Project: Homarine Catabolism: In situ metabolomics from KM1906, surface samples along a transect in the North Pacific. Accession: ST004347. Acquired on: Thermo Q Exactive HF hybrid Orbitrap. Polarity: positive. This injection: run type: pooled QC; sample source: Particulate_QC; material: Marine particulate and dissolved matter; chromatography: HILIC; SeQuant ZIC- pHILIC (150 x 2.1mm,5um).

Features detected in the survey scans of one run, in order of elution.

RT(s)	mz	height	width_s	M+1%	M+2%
138	139.076	3.2e4	30	-	-
138	166.050	3.1e4	78	-	-
138	367.196	2.7e4	5	-	-
139	142.123	1.9e5	7	-	-
139	294.145	8.5e4	4	-	-
139	315.301	7.8e4	14	-	-
139	172.097	6.1e4	22	-	-
139	270.155	4.5e4	5	-	-
139	253.128	4.3e4	5	-	-
139	154.086	3.7e4	7	-	-
139	246.037	3.1e4	17	-	-
139	82.066	3.0e4	31	-	-
139	60.058	3.0e4	43	-	-
139	152.107	2.7e4	9	-	-
140	195.088	4.2e4	49	-	-
140	115.076	2.8e4	22	-	-
141	250.051	2.5e4	23	-	-
142	191.111	5.7e4	22	-	-
142	258.117	2.6e4	16	-	-
143	178.123	2.9e4	61	-	-
144	298.097	2.0e5	20	-	-
144	257.113	1.7e5	18	-	-
144	225.208	1.7e5	45	17	-
144	172.116	9.2e4	47	-	-
144	226.108	4.7e4	21	-	-
144	210.029	2.8e4	57	-	-
144	145.097	2.7e4	14	-	-
145	106.087	1.1e5	210	-	-
145	437.346	2.6e4	11	-	-
145	123.117	2.5e4	33	-	-
146	194.104	1.4e5	26	-	-
146	234.099	6.5e4	26	-	-
146	282.120	5.2e4	35	-	-
146	222.950	2.7e4	8	-	-
147	128.954	9.8e4	26	-	-
147	214.984	5.6e4	220	-	-
147	286.118	4.3e4	63	-	-
148	112.062	1.9e5	9	-	-
148	127.073	9.8e4	158	-	-
148	120.056	5.4e4	7	-	-
148	172.153	2.4e4	26	-	-
148	122.060	2.4e4	42	-	-
148	288.254	2.3e4	34	-	-
149	178.986	1.5e5	353	-	-
149	112.051	1.3e5	30	-	-
149	96.045	1.2e5	20	-	-
149	141.114	1.1e5	122	-	-
149	235.913	4.7e4	22	-	-
149	96.056	4.7e4	15	-	-
149	107.061	3.7e4	21	-	-
149	216.095	3.6e4	81	-	-
149	60.058	3.6e4	24	-	-
149	103.956	3.0e4	59	-	-
149	108.045	2.8e4	26	-	-
149	318.301	2.4e4	16	-	-
150	299.100	2.9e4	16	-	-
151	180.982	6.7e4	192	-	-
151	400.888	5.1e4	26	-	-
151	110.072	4.1e4	10	-	-
151	99.092	3.0e4	53	-	-
151	355.369	3.0e4	10	-	-
152	89.072	7.3e4	24	-	-
152	149.014	5.7e4	29	-	-
152	195.082	4.8e4	57	-	-
152	257.153	4.4e4	44	-	-
152	91.051	3.4e4	58	-	-
152	116.127	2.7e4	93	-	-
152	191.164	2.5e4	19	-	-
153	233.915	5.4e4	19	-	-
153	133.134	2.4e4	20	-	-
153	229.073	2.3e4	10	-	-
154	151.092	4.0e4	22	-	-
155	151.012	2.8e4	33	-	-
155	131.163	2.7e4	30	-	-
155	106.066	2.4e4	16	-	-
155	243.055	2.3e4	18	-	-
156	318.166	3.7e4	34	-	-
156	250.094	2.8e4	43	-	-
156	100.040	2.4e4	38	-	-
156	112.087	2.4e4	22	-	-
158	282.095	3.1e4	34	-	-
159	437.346	2.7e4	10	-	-
159	384.146	2.4e4	25	-	-
160	357.099	3.5e4	51	-	-
160	216.980	2.9e4	30	-	-
161	115.070	2.9e4	18	-	-
161	246.243	2.8e4	48	-	-
162	169.123	2.7e4	33	-	-
163	97.040	1.2e5	24	-	-
163	139.112	2.3e4	12	-	-
166	158.137	2.3e4	25	-	-
167	186.186	2.4e4	53	-	-
167	270.038	2.3e4	54	-	-
168	77.039	2.6e4	44	-	-
170	167.093	3.5e4	23	-	-
170	60.058	3.5e4	30	-	-
170	130.087	1.5e5	47	-	-
170	155.118	2.6e4	68	-	-
170	358.234	2.4e4	27	-	-
171	168.096	6.8e4	26	-	-
171	243.207	3.1e4	163	-	-
171	243.098	2.6e4	11	-	-
171	218.212	2.6e4	67	-	-
172	127.050	1.1e5	34	-	-
172	226.165	3.1e4	24	-	-
172	198.134	2.9e4	26	-	-
172	304.176	2.3e4	20	-	-
173	86.061	2.0e5	6	-	-
173	355.369	2.4e4	7	-	-
174	300.192	2.6e4	22	-	-
174	160.097	2.6e4	73	-	-
174	344.299	2.4e4	7	-	-
174	345.214	2.3e4	25	-	-
175	265.080	3.1e4	27	-	-
175	148.097	2.7e4	21	-	-
175	428.276	2.6e4	26	-	-
175	227.291	2.4e4	11	-	-
175	208.021	2.4e4	31	-	-
176	312.230	4.5e4	39	-	-
176	394.353	2.3e4	13	-	-
177	181.107	7.5e4	26	-	-
178	131.076	1.2e5	18	-	-
178	156.991	8.8e4	325	-	-
178	148.112	3.2e4	44	-	-
178	225.122	2.5e4	31	-	-
178	469.939	2.4e4	25	-	-
179	175.039	6.9e4	22	-	-
179	304.187	4.0e4	37	-	-
179	482.406	2.4e4	20	-	-
180	294.952	5.4e4	136	-	-
180	329.135	3.1e4	16	-	-
180	138.066	3.1e4	42	-	-
180	170.154	2.3e4	40	-	-
181	568.458	2.3e4	18	-	-
182	166.061	2.0e5	20	10	-
186	188.948	2.4e4	42	-	-
187	281.150	4.8e4	30	-	-
187	158.137	2.8e4	63	-	-
188	520.356	8.2e4	109	-	-
188	117.103	2.7e4	19	-	-
188	279.137	2.4e4	26	-	-
190	126.066	2.8e4	41	-	-
191	425.267	2.7e4	72	-	-
191	153.102	2.4e4	31	-	-
191	246.037	2.4e4	17	-	-
192	262.144	3.1e4	51	-	-
192	327.078	2.6e4	33	-	-
192	133.134	2.3e4	13	-	-
193	282.143	2.8e4	11	-	-
194	87.056	4.7e4	22	-	-
194	521.359	3.6e4	41	-	-
196	117.111	2.6e4	58	-	-
197	60.058	3.0e4	17	-	-
197	400.993	2.5e4	23	-	-
197	186.113	2.4e4	6	-	-
198	144.081	2.5e4	6	-	-
198	344.299	2.5e4	9	-	-
198	276.135	2.4e4	8	-	-
199	112.062	1.2e5	11	-	-
199	120.056	5.4e4	8	-	-
199	96.056	5.0e4	10	-	-
199	200.968	4.4e4	186	-	-
199	170.027	3.2e4	65	-	-
199	84.056	2.9e4	12	-	-
199	227.201	2.5e4	122	-	-
200	216.980	2.4e4	43	-	-
201	220.083	4.0e4	7	-	-
201	536.166	2.7e4	84	-	-
202	128.071	6.1e4	23	-	-
203	124.112	5.5e4	17	-	-
203	384.979	2.8e4	115	-	-
203	141.091	2.8e4	15	-	-
203	399.395	2.6e4	123	-	-
203	278.203	2.4e4	17	-	-
204	152.057	1.1e5	26	-	-
204	225.087	7.3e4	19	-	-
204	108.045	3.1e4	18	-	-
204	205.086	2.4e4	24	-	-
205	188.128	1.3e5	21	-	-
205	150.078	6.5e4	21	-	-
205	291.106	4.9e4	94	-	-
205	112.087	2.8e4	58	-	-
205	400.993	2.7e4	7	-	-
205	190.127	2.7e4	45	-	-
205	246.243	2.6e4	29	-	-
206	233.186	9.0e4	23	-	-
206	134.081	3.7e4	17	-	-
206	170.118	1.6e5	24	-	-
206	93.045	5.7e4	45	-	-
206	101.080	2.5e4	20	-	-
206	133.134	2.4e4	19	-	-
206	302.306	2.3e4	6	-	-
207	203.184	2.7e4	76	-	-
207	361.209	2.5e4	8	-	-
208	158.081	2.9e4	103	-	-
208	337.330	2.9e4	9	-	-
209	170.078	6.7e4	17	-	-
209	168.066	5.0e4	22	-	-
209	247.111	3.5e4	41	-	-
209	183.010	2.7e4	7	-	-
